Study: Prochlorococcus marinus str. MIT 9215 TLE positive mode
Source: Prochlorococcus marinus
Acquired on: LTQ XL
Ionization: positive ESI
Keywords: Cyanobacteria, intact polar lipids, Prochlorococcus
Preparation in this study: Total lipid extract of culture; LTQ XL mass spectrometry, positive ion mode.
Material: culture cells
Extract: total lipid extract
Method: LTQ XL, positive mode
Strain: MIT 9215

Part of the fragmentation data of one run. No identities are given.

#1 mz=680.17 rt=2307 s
# m/z (Th), Relative
542.7846, 59.3
543.7652, 34.5
544.7411, 32.3
560.9141, 14.9
564.6374, 20.0
594.6796, 19.3
610.7822, 59.9
611.7280, 33.3
612.6511, 18.5
619.4356, 14.9
620.3072, 18.5
622.8128, 23.8
632.7928, 32.0
633.9305, 28.6
635.0278, 23.2
642.4304, 21.2
643.5784, 27.7
647.9703, 17.2
660.7672, 49.0
661.5155, 84.8
662.4028, 57.8
663.4199, 100.0

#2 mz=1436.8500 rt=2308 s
# m/z (Th), Relative
1135.0066, 24.3
1192.3413, 18.8
1194.2853, 20.0
1212.5793, 22.6
1213.7264, 18.2
1287.5389, 19.2
1308.6469, 20.0
1315.2186, 17.9
1341.9844, 20.8
1348.9414, 17.4
1352.8762, 100.0
1364.3649, 16.0
1373.8165, 27.8
1375.7577, 20.2
1378.3345, 19.2
1387.0087, 15.7
1391.8311, 41.0
1392.7056, 46.0
1400.3688, 18.4
1405.1760, 19.1
1405.8359, 19.2
1419.1381, 45.4

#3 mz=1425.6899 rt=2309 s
# m/z (Th), Relative
1191.8944, 10.4
1201.1324, 14.2
1232.0667, 9.2
1245.0759, 11.6
1284.9304, 9.1
1341.2322, 11.1
1343.9706, 11.7
1350.5723, 10.7
1360.4845, 11.9
1376.1309, 11.2
1389.5759, 12.5
1391.2699, 44.3
1393.3176, 20.4
1395.1554, 28.2
1398.2917, 12.0
1399.9274, 28.4
1403.0087, 12.4
1403.8330, 12.6
1405.8959, 29.3
1406.9899, 8.7
1408.0690, 12.0
1423.8993, 100.0

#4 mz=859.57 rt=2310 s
# m/z (Th), Relative
272.1030, 32.3
273.0816, 4.6
341.2968, 96.9
342.3562, 15.0
343.3241, 1.8
382.2995, 3.4
441.4371, 2.1
510.5828, 1.7
517.1965, 3.2
538.4556, 100.0
539.5218, 26.3
664.4246, 2.3
683.6852, 2.7
732.3874, 1.5
777.4897, 7.1
778.5715, 3.9
813.7417, 1.3
815.6649, 2.2
840.4551, 1.4
841.4805, 3.0
842.7099, 2.5
843.3510, 1.6

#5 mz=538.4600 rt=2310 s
# m/z (Th), Relative
170.1047, 3.6
171.0854, 1.9
198.1156, 23.2
203.1293, 1.9
229.0193, 1.5
244.1618, 1.8
254.2275, 7.3
255.8149, 1.2
267.1646, 1.2
272.2031, 100.0
273.1797, 10.7
382.3518, 37.8
383.4404, 8.1
400.4554, 3.7
478.5141, 12.6
510.5621, 7.3

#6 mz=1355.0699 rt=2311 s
# m/z (Th), Relative
1048.2561, 29.7
1104.6387, 25.9
1210.8860, 27.0
1243.0303, 29.9
1250.1949, 49.4
1260.1627, 30.8
1263.6211, 22.1
1293.0706, 21.5
1306.5442, 31.3
1308.4075, 54.3
1310.5645, 27.1
1313.3372, 36.7
1317.4871, 27.5
1319.6042, 65.0
1320.6007, 39.5
1321.7983, 77.8
1324.7194, 100.0
1327.0186, 24.7
1327.9907, 43.0
1334.8013, 27.8
1336.0874, 64.9
1336.8068, 51.2

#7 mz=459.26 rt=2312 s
# m/z (Th), Relative
131.1041, 3.5
132.9909, 64.5
175.0107, 6.0
177.0416, 100.0
178.1347, 2.6
179.1530, 2.5
194.9113, 3.6
218.9525, 6.3
221.0659, 52.1
239.1730, 4.4
265.1667, 42.6
267.1506, 3.1
283.2185, 17.0
309.1455, 28.4
327.2179, 21.2
353.2271, 38.3
371.2066, 61.4
372.3718, 3.2
397.2637, 8.0
403.1890, 4.1
415.2220, 65.5
440.9731, 24.6

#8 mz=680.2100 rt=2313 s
# m/z (Th), Relative
542.7398, 63.9
543.6829, 17.4
544.6334, 18.1
564.7298, 20.2
567.3727, 13.6
586.9361, 14.4
610.7249, 58.3
611.7823, 30.2
612.7208, 17.2
619.0683, 23.0
620.7451, 19.0
621.7036, 15.6
622.9709, 24.7
624.3502, 16.5
632.8652, 18.2
634.9331, 18.1
643.4905, 13.6
661.3536, 100.0
662.3419, 80.8
663.4738, 95.8
670.2154, 24.7
673.4114, 20.9

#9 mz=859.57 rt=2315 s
# m/z (Th), Relative
272.1193, 30.3
273.1649, 3.5
341.3213, 100.0
342.3772, 15.2
356.2128, 1.1
382.3790, 1.7
441.4029, 1.8
443.2714, 2.0
517.2909, 3.1
538.4156, 96.4
539.4879, 25.7
555.6097, 1.4
683.5522, 3.6
684.5497, 1.5
714.8332, 1.5
777.5047, 6.4
778.6479, 2.8
813.1601, 1.3
814.2752, 1.1
839.9399, 2.6
841.0112, 2.7
842.0783, 2.5

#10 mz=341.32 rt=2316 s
# m/z (Th), Relative
94.9904, 25.2
96.8669, 15.1
98.0172, 4.1
103.0596, 20.8
108.9599, 51.6
111.1027, 32.2
113.0662, 6.7
117.1513, 3.2
123.0258, 39.2
135.0516, 9.0
137.0965, 14.9
139.0100, 5.5
150.9488, 4.1
153.1074, 9.7
165.1173, 4.8
179.1971, 5.1
187.1883, 3.4
215.0516, 6.1
267.3078, 15.7
268.2258, 6.0
285.3081, 100.0
286.3212, 12.3

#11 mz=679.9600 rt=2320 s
# m/z (Th), Relative
474.9374, 22.5
542.6633, 61.8
543.7838, 28.0
544.6443, 17.6
562.9218, 18.6
564.4030, 24.4
610.7631, 52.5
611.7000, 33.1
612.7486, 17.9
618.5510, 16.9
620.4532, 36.8
621.4397, 20.7
623.2929, 20.2
632.5271, 17.4
633.6994, 14.3
634.6947, 13.6
643.1585, 28.6
649.4366, 12.8
660.4611, 37.7
661.4919, 100.0
662.4913, 56.9
663.4953, 15.9

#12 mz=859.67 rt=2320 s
# m/z (Th), Relative
272.1252, 30.1
273.1139, 4.6
285.2571, 1.3
341.3024, 88.1
342.2939, 16.2
382.3123, 1.8
441.4279, 1.4
479.4459, 1.4
510.5417, 1.5
517.3143, 1.5
538.4144, 100.0
539.4454, 22.0
555.8455, 2.1
601.7537, 1.5
683.6561, 2.4
777.6827, 8.4
778.6448, 2.6
839.4138, 1.2
840.4988, 1.7
841.3273, 2.0
842.4814, 3.8
843.2617, 1.6
